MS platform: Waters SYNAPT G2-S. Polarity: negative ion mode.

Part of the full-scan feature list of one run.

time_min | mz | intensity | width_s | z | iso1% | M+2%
1.25 | 389.109 | 4.8e3 | 3 | - | - | -
1.25 | 184.061 | 2.5e3 | 6 | - | - | -
1.25 | 204.088 | 1.5e3 | 7 | - | - | -
1.25 | 191.056 | 1.2e3 | 4 | - | - | -
1.25 | 230.067 | 8.6e2 | 5 | - | - | -
1.25 | 226.988 | 8.6e2 | 11 | - | - | -
1.25 | 290.089 | 5.5e2 | 8 | - | - | -
1.25 | 511.126 | 3.8e2 | 4 | - | - | -
1.25 | 310.077 | 2.9e2 | 6 | - | - | -
1.25 | 145.051 | 2.6e2 | 12 | - | - | -
1.27 | 188.986 | 3.7e3 | 5 | - | - | -
1.27 | 165.022 | 3.1e3 | 7 | - | - | -
1.27 | 167.035 | 2.8e3 | 6 | - | - | -
1.27 | 117.055 | 2.3e3 | 5 | - | - | -
1.27 | 277.002 | 1.5e3 | 5 | - | - | -
1.27 | 343.066 | 9.9e2 | 6 | - | - | -
1.27 | 136.040 | 7.0e2 | 5 | - | - | -
1.27 | 663.130 | 6.5e2 | 3 | - | - | -
1.27 | 262.002 | 4.2e2 | 7 | - | - | -
1.29 | 263.077 | 4.7e3 | 6 | 1 | 14 | -
1.29 | 202.072 | 2.1e3 | 6 | - | - | -
1.29 | 243.098 | 1.7e3 | 7 | - | - | -
1.29 | 481.071 | 1.7e3 | 5 | - | - | -
1.29 | 614.243 | 1.1e3 | 5 | 1 | 17 | -
1.29 | 519.098 | 8.3e2 | 7 | - | - | -
1.29 | 308.100 | 7.8e2 | 7 | - | - | -
1.29 | 158.925 | 7.2e2 | 7 | - | - | -
1.29 | 470.095 | 5.9e2 | 8 | - | - | -
1.29 | 459.964 | 5.9e2 | 6 | - | - | -
1.29 | 219.050 | 5.7e2 | 4 | - | - | -
1.29 | 158.082 | 4.2e2 | 5 | - | - | -
1.29 | 154.050 | 3.3e2 | 9 | - | - | -
1.32 | 344.040 | 5.2e3 | 6 | - | - | -
1.32 | 218.996 | 4.1e3 | 5 | - | - | -
1.32 | 258.991 | 2.9e3 | 6 | - | - | -
1.32 | 231.992 | 2.6e3 | 5 | - | - | -
1.32 | 281.027 | 2.4e3 | 5 | - | - | -
1.32 | 263.023 | 1.8e3 | 6 | - | - | -
1.32 | 306.064 | 1.4e3 | 5 | - | - | -
1.32 | 130.087 | 7.9e2 | 5 | - | - | -
1.32 | 313.056 | 7.3e2 | 5 | - | - | -
1.32 | 325.015 | 6.4e2 | 4 | - | - | -
1.32 | 320.935 | 5.7e2 | 7 | - | - | -
1.32 | 336.909 | 4.1e2 | 10 | - | - | -
1.32 | 304.034 | 2.6e2 | 5 | - | - | -
1.33 | 383.119 | 1.5e3 | 3 | - | - | -
1.33 | 250.038 | 1.4e3 | 7 | - | - | -
1.33 | 232.028 | 1.3e3 | 7 | - | - | -
1.33 | 369.006 | 1.2e3 | 5 | - | - | -
1.33 | 337.078 | 1.2e3 | 7 | - | - | -
1.33 | 471.926 | 1.1e3 | 6 | - | - | -
1.33 | 179.035 | 8.8e2 | 6 | - | - | -
1.33 | 360.039 | 6.5e2 | 8 | - | - | -
1.35 | 283.068 | 4.1e3 | 3 | - | - | -
1.35 | 147.066 | 1.8e3 | 8 | - | - | -
1.35 | 317.098 | 9.7e2 | 3 | - | - | -
1.35 | 340.067 | 8.2e2 | 7 | - | - | -
1.35 | 260.076 | 5.0e2 | 17 | - | - | -
1.35 | 422.074 | 3.3e2 | 13 | - | - | -
1.35 | 243.050 | 2.8e2 | 7 | - | - | -
1.37 | 186.077 | 3.5e3 | 6 | 1 | 10 | -
1.37 | 141.019 | 1.6e3 | 3 | - | - | -
1.37 | 248.971 | 1.3e3 | 6 | - | - | -
1.37 | 142.087 | 1.2e3 | 6 | - | - | -
1.37 | 512.068 | 1.0e3 | 10 | 1 | 53 | 13
1.37 | 114.091 | 6.8e2 | 6 | - | - | -
1.37 | 534.035 | 3.7e2 | 5 | - | - | -
1.39 | 280.086 | 2.1e3 | 5 | - | - | -
1.39 | 110.024 | 4.7e2 | 6 | - | - | -
1.39 | 324.931 | 4.3e2 | 4 | - | - | -
1.39 | 391.083 | 3.9e2 | 5 | - | - | -
1.39 | 329.994 | 3.5e2 | 6 | - | - | -
1.39 | 154.015 | 3.2e2 | 9 | - | - | -
1.40 | 281.088 | 2.4e3 | 5 | - | - | -
1.40 | 155.034 | 1.3e3 | 4 | - | - | -
1.40 | 269.125 | 1.1e3 | 5 | - | - | -
1.40 | 169.013 | 9.1e2 | 5 | - | - | -
1.40 | 206.047 | 8.9e2 | 4 | - | - | -
1.40 | 341.048 | 8.5e2 | 4 | - | - | -
1.40 | 178.051 | 8.2e2 | 5 | - | - | -
1.40 | 343.915 | 7.4e2 | 18 | - | - | -
1.40 | 277.055 | 3.2e2 | 10 | - | - | -
1.42 | 326.052 | 3.1e3 | 3 | - | - | -
1.42 | 144.066 | 3.1e3 | 3 | - | - | -
1.42 | 195.077 | 1.4e3 | 4 | - | - | -
1.42 | 213.087 | 1.2e3 | 4 | - | - | -
1.42 | 202.017 | 9.4e2 | 4 | - | - | -
1.42 | 100.076 | 8.0e2 | 5 | - | - | -
1.42 | 339.057 | 5.7e2 | 4 | - | - | -
1.42 | 291.018 | 4.5e2 | 4 | - | - | -
1.42 | 331.066 | 3.2e2 | 8 | - | - | -
1.42 | 273.002 | 3.1e2 | 9 | - | - | -
1.42 | 137.024 | 2.9e2 | 14 | - | - | -
1.44 | 663.132 | 2.6e3 | 5 | 1 | 32 | -
1.44 | 299.070 | 2.4e3 | 4 | - | - | -
1.44 | 535.167 | 1.5e3 | 4 | - | - | -
1.44 | 338.052 | 1.3e3 | 13 | - | - | -
1.44 | 278.070 | 1.2e3 | 8 | - | - | -
1.44 | 373.099 | 1.1e3 | 4 | - | - | -
1.44 | 272.994 | 5.2e2 | 10 | - | - | -
1.44 | 131.034 | 4.4e2 | 9 | - | - | -
1.44 | 151.042 | 2.9e2 | 6 | - | - | -
1.45 | 417.010 | 3.3e3 | 4 | - | - | -
1.45 | 432.985 | 2.6e3 | 4 | - | - | -
1.45 | 200.092 | 2.6e3 | 5 | - | - | -
1.45 | 210.038 | 1.8e3 | 4 | - | - | -
1.45 | 481.106 | 1.5e3 | 7 | - | - | -
1.45 | 262.075 | 1.1e3 | 4 | - | - | -
1.45 | 367.034 | 1.0e3 | 3 | - | - | -
1.45 | 301.103 | 9.6e2 | 4 | - | - | -
1.45 | 254.991 | 7.7e2 | 8 | - | - | -
1.45 | 157.013 | 7.3e2 | 8 | - | - | -
1.45 | 431.111 | 6.9e2 | 4 | - | - | -
1.45 | 343.100 | 6.5e2 | 5 | - | - | -
1.45 | 417.101 | 5.6e2 | 10 | - | - | -
1.45 | 342.085 | 4.8e2 | 6 | - | - | -
1.45 | 249.061 | 3.4e2 | 6 | - | - | -
1.45 | 280.083 | 3.2e2 | 7 | - | - | -
1.47 | 170.045 | 4.4e3 | 5 | - | - | -
1.47 | 218.996 | 3.9e3 | 5 | - | - | -
1.47 | 340.067 | 3.5e3 | 4 | - | - | -
1.47 | 344.098 | 2.8e3 | 4 | - | - | -
1.47 | 205.071 | 2.7e3 | 6 | - | - | -
1.47 | 126.055 | 2.7e3 | 4 | - | - | -
1.47 | 250.039 | 2.3e3 | 5 | - | - | -
1.47 | 232.028 | 2.0e3 | 4 | - | - | -
1.47 | 375.130 | 1.6e3 | 4 | - | - | -
1.47 | 226.012 | 1.5e3 | 4 | - | - | -
1.47 | 141.055 | 1.4e3 | 7 | - | - | -
1.47 | 241.082 | 1.3e3 | 7 | - | - | -
1.47 | 398.146 | 1.2e3 | 6 | - | - | -
1.47 | 172.098 | 1.1e3 | 6 | - | - | -
1.47 | 259.093 | 9.6e2 | 7 | - | - | -
1.47 | 187.060 | 8.7e2 | 6 | - | - | -
1.47 | 327.131 | 8.0e2 | 11 | - | - | -
1.47 | 290.089 | 6.9e2 | 6 | - | - | -
1.47 | 185.045 | 6.3e2 | 6 | - | - | -
1.47 | 363.090 | 3.1e2 | 12 | - | - | -
1.50 | 116.035 | 3.1e3 | 5 | - | - | -
1.50 | 313.056 | 2.1e3 | 7 | - | - | -
1.50 | 383.118 | 1.6e3 | 5 | - | - | -
1.50 | 409.125 | 1.6e3 | 4 | - | - | -
1.50 | 353.108 | 7.2e2 | 7 | - | - | -
1.50 | 344.039 | 4.8e2 | 5 | - | - | -
1.50 | 247.083 | 4.6e2 | 15 | - | - | -
1.52 | 219.077 | 2.6e3 | 4 | - | - | -
1.52 | 485.091 | 2.6e3 | 3 | 1 | 37 | -
1.52 | 305.045 | 2.5e3 | 4 | - | - | -
1.52 | 245.060 | 1.9e3 | 5 | - | - | -
1.52 | 286.093 | 1.8e3 | 6 | - | - | -
1.52 | 249.065 | 1.7e3 | 3 | - | - | -
1.52 | 163.054 | 1.7e3 | 3 | - | - | -
1.52 | 501.066 | 1.6e3 | 3 | - | - | -
1.52 | 276.108 | 1.5e3 | 3 | - | - | -
1.52 | 207.044 | 1.1e3 | 6 | - | - | -
1.52 | 241.046 | 9.6e2 | 9 | - | - | -
1.52 | 341.086 | 6.9e2 | 6 | - | - | -
1.52 | 287.035 | 6.9e2 | 3 | - | - | -
1.52 | 302.087 | 6.1e2 | 8 | - | - | -
1.52 | 192.023 | 5.8e2 | 12 | - | - | -
1.52 | 146.027 | 3.5e2 | 7 | - | - | -
1.52 | 123.045 | 3.4e2 | 5 | - | - | -
1.52 | 330.132 | 2.6e2 | 11 | - | - | -
1.53 | 265.093 | 4.2e3 | 5 | - | - | -
1.53 | 171.066 | 2.0e3 | 5 | - | - | -
1.53 | 262.002 | 1.4e3 | 4 | - | - | -
1.53 | 147.012 | 9.8e2 | 9 | - | - | -
1.53 | 278.999 | 5.4e2 | 4 | - | - | -
1.53 | 171.078 | 5.1e2 | 6 | - | - | -
1.53 | 201.088 | 3.5e2 | 11 | - | - | -
1.55 | 203.997 | 4.5e3 | 4 | - | - | -
1.55 | 297.118 | 4.1e3 | 5 | - | - | -
1.55 | 120.012 | 3.2e3 | 4 | - | - | -
1.55 | 172.061 | 2.1e3 | 8 | - | - | -
1.55 | 251.113 | 1.7e3 | 3 | - | - | -
1.55 | 266.034 | 1.5e3 | 12 | - | - | -
1.55 | 454.191 | 1.2e3 | 5 | - | - | -
1.55 | 173.045 | 1.1e3 | 5 | - | - | -
1.55 | 155.034 | 9.8e2 | 6 | - | - | -
1.55 | 300.121 | 5.5e2 | 12 | - | - | -
1.55 | 276.055 | 4.4e2 | 10 | - | - | -
1.57 | 280.973 | 3.3e3 | 5 | 1 | 12 | -
1.57 | 296.948 | 3.2e3 | 5 | - | - | -
1.57 | 187.006 | 2.4e3 | 6 | - | - | -
1.57 | 215.001 | 2.4e3 | 6 | - | - | -
1.57 | 440.083 | 1.6e3 | 6 | - | - | -
1.57 | 331.096 | 1.5e3 | 3 | - | - | -
1.57 | 293.033 | 1.3e3 | 3 | - | - | -
1.57 | 145.050 | 1.2e3 | 4 | - | - | -
1.57 | 389.109 | 1.2e3 | 5 | - | - | -
1.57 | 192.980 | 8.5e2 | 5 | - | - | -
1.57 | 341.147 | 6.7e2 | 7 | - | - | -
1.57 | 224.963 | 6.2e2 | 5 | - | - | -
1.57 | 128.071 | 6.1e2 | 14 | - | - | -
1.57 | 412.182 | 5.0e2 | 3 | - | - | -
1.57 | 208.988 | 3.8e2 | 4 | - | - | -
1.57 | 394.077 | 3.5e2 | 6 | - | - | -
1.59 | 162.022 | 4.5e3 | 5 | 1 | 9 | -
1.59 | 220.976 | 4.1e3 | 4 | - | - | -
1.59 | 220.000 | 3.9e3 | 8 | - | - | -
